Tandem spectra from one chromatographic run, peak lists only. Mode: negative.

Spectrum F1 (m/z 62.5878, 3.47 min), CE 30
61.987 (100), 62.984 (3), 62.991 (1)

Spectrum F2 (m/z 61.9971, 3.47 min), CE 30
61.987 (100)

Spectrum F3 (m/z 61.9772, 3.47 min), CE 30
61.987 (100)

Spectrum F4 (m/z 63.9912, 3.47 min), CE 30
63.991 (100)

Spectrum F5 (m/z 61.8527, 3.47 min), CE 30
61.987 (100)

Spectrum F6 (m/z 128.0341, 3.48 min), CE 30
113.350 (1), 128.034 (100)

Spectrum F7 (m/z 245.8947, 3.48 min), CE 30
61.987 (100), 199.901 (40), 245.895 (40)

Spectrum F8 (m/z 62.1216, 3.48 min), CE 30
61.987 (100)

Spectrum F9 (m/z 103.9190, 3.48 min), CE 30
103.898 (1), 103.919 (100)

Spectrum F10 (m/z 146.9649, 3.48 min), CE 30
61.987 (100)

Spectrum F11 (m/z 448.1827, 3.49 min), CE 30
61.987 (100)

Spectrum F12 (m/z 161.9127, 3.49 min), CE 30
61.987 (4), 115.920 (100), 161.913 (31)

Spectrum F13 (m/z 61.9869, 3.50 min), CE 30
61.987 (100)

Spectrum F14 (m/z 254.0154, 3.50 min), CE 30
61.987 (100), 161.913 (4)

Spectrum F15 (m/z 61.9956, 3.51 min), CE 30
61.987 (100)

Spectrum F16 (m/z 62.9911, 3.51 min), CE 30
62.984 (100), 62.991 (31)

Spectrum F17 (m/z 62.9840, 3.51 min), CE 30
62.984 (100), 62.991 (31)

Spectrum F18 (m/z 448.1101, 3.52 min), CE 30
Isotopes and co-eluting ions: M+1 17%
61.987 (100)

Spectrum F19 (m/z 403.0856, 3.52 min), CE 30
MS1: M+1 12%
61.987 (100), 99.008 (3)

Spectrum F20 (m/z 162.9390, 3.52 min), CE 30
61.987 (100), 116.920 (8)

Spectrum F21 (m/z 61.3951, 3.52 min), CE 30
61.395 (100), 61.578 (22), 61.590 (13), 61.852 (83)

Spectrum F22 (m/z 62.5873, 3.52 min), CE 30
61.987 (100), 62.984 (2), 62.991 (1)

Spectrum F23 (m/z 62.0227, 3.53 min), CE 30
61.987 (100)

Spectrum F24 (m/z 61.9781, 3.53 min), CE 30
61.987 (100)

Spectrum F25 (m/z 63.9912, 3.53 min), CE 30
63.991 (100)

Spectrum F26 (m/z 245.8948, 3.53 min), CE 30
61.987 (100), 199.901 (46), 245.895 (49)

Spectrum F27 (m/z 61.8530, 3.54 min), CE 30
61.987 (100)

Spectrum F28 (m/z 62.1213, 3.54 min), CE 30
61.987 (100)

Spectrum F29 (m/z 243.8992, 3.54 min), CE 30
61.987 (100), 197.906 (47), 243.899 (44)

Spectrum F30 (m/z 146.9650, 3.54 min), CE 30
61.987 (100)

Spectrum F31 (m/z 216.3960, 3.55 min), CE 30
59.013 (19), 124.890 (45), 134.180 (24), 188.894 (100)

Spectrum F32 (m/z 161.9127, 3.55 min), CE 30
61.987 (3), 115.920 (100), 161.913 (29)

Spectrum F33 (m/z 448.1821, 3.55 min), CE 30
61.987 (100)

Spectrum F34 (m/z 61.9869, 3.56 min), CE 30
61.987 (100)

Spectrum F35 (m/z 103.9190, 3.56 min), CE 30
87.924 (1), 103.919 (100)

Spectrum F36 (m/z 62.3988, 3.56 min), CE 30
61.987 (100)

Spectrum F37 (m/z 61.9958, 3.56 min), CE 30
61.987 (100)

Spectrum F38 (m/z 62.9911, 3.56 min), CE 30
62.984 (100), 62.991 (29)

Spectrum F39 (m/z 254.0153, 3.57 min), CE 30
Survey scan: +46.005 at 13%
61.987 (100), 161.913 (3)

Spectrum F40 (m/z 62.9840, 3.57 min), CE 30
62.984 (100), 62.991 (32)

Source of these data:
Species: Arabidopsis thaliana
Instrument: Thermo Q Exactive HF hybrid Orbitrap
Preparation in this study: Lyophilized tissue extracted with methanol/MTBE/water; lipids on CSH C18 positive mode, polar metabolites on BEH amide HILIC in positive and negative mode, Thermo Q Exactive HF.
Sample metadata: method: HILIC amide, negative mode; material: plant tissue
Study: Arabidopsis Nit1 knockout metabolomics
Accession: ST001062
